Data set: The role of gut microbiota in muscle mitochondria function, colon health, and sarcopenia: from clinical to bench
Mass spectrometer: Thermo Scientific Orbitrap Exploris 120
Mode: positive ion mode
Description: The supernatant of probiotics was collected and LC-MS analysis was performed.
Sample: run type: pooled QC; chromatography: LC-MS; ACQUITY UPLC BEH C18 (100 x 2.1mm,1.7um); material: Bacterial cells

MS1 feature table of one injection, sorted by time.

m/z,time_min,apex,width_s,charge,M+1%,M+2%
525.8,3.12,4.6e5,3,-,-,-
543.0,3.12,4.5e5,3,-,-,-
341.1,3.12,4.4e5,5,-,-,-
1073.8,3.12,4.4e5,4,-,-,-
914.4,3.13,1.4e6,5,1,53,-
213.0,3.13,6.1e5,3,-,-,-
574.6,3.13,4.4e5,3,-,-,-
234.0,3.14,2.4e6,3,-,-,-
317.2,3.14,4.3e5,5,-,-,-
94.9,3.15,2.6e6,7,-,-,-
232.1,3.15,1.2e6,4,-,-,-
277.0,3.15,5.1e5,3,-,-,-
308.0,3.15,4.5e5,3,-,-,-
228.2,3.17,3.1e6,5,-,-,-
504.2,3.17,1.6e6,6,1,22,-
315.1,3.17,1.4e6,3,1,13,-
293.1,3.17,1.1e6,3,-,-,-
411.2,3.17,8.2e5,3,-,-,-
270.1,3.17,7.8e5,3,-,-,-
360.2,3.17,6.1e5,3,-,-,-
472.2,3.17,5.9e5,3,-,-,-
639.2,3.17,4.6e5,3,-,-,-
347.2,3.18,4.9e6,3,1,16,-
385.1,3.18,2.0e6,3,1,15,-
191.1,3.18,1.6e6,3,-,-,-
351.2,3.18,1.2e6,5,-,-,-
322.2,3.18,1.2e6,3,1,12,-
635.3,3.18,1.2e6,4,1,36,-
332.1,3.18,1.1e6,4,-,-,-
876.4,3.18,9.7e5,4,1,48,28
333.2,3.18,7.3e5,4,-,-,-
471.3,3.18,7.1e5,3,-,-,-
711.2,3.18,6.5e5,4,-,-,-
619.8,3.18,5.6e5,4,1,34,-
389.1,3.18,5.2e5,3,-,-,-
340.1,3.18,4.4e5,5,-,-,-
428.2,3.19,5.6e6,3,1,20,-
546.2,3.19,3.4e6,3,1,23,10
673.3,3.19,1.8e6,4,-,-,-
620.3,3.19,1.0e6,3,1,31,-
387.3,3.19,1.0e6,3,1,25,-
303.2,3.20,6.1e6,3,1,13,-
1162.6,3.20,5.6e6,3,1,64,28
341.1,3.20,3.2e6,3,-,-,-
276.1,3.20,2.9e6,7,-,-,-
603.3,3.20,2.8e6,3,1,36,11
343.2,3.20,2.1e6,3,-,-,-
789.3,3.20,2.1e6,4,1,36,13
524.3,3.20,2.1e6,3,-,-,-
750.3,3.20,1.9e6,4,-,-,-
74.9,3.20,1.7e6,3,-,-,-
166.1,3.20,1.4e6,12,-,-,-
79.1,3.20,1.3e6,3,-,-,-
317.2,3.20,1.2e6,5,1,16,-
198.1,3.20,1.1e6,5,-,-,-
183.1,3.20,1.0e6,3,-,-,-
357.2,3.20,1.0e6,4,-,-,-
814.5,3.20,9.6e5,3,1,18,-
437.2,3.20,9.3e5,4,-,-,-
380.2,3.20,6.8e5,3,-,-,-
641.3,3.20,6.5e5,4,1,36,19
852.4,3.20,5.9e5,3,1,59,-
269.2,3.20,5.8e5,3,-,-,-
75.0,3.20,5.6e5,3,-,-,-
242.1,3.20,5.5e5,3,-,-,-
259.1,3.20,5.0e5,4,-,-,-
772.4,3.20,5.0e5,3,-,-,-
180.1,3.20,4.8e5,7,-,-,-
978.6,3.20,4.3e5,3,-,-,-
245.2,3.21,5.7e6,3,1,8,-
161.1,3.21,4.7e6,4,-,-,-
221.1,3.21,4.6e6,3,-,-,-
525.3,3.21,4.1e6,4,1,27,-
230.1,3.21,3.4e6,3,1,8,-
563.2,3.21,3.1e6,5,1,27,-
184.1,3.21,2.2e6,3,-,-,-
1079.6,3.21,1.8e6,3,1,48,22
464.2,3.21,1.6e6,3,-,-,-
374.2,3.21,1.5e6,3,1,15,-
381.2,3.21,1.3e6,7,1,16,-
1117.6,3.21,1.3e6,3,1,71,-
200.1,3.21,1.2e6,3,1,12,-
373.2,3.21,1.0e6,7,-,-,-
422.2,3.21,9.6e5,5,-,-,-
355.1,3.21,9.1e5,5,-,-,-
502.2,3.21,8.9e5,3,-,-,-
696.3,3.21,8.9e5,3,1,34,-
127.1,3.21,8.5e5,4,-,-,-
371.2,3.21,6.6e5,5,-,-,-
189.1,3.21,6.4e5,4,-,-,-
203.1,3.21,5.4e5,5,-,-,-
601.2,3.21,5.4e5,4,-,-,-
83.5,3.21,4.6e5,3,-,-,-
100.1,3.21,4.4e5,3,-,-,-
356.2,3.21,4.4e5,7,-,-,-
412.2,3.21,4.4e5,7,-,-,-
616.2,3.24,4.2e6,3,1,28,12
575.3,3.24,3.3e6,3,-,-,-
305.1,3.24,2.7e6,4,-,-,-
578.3,3.24,2.5e6,3,1,30,-
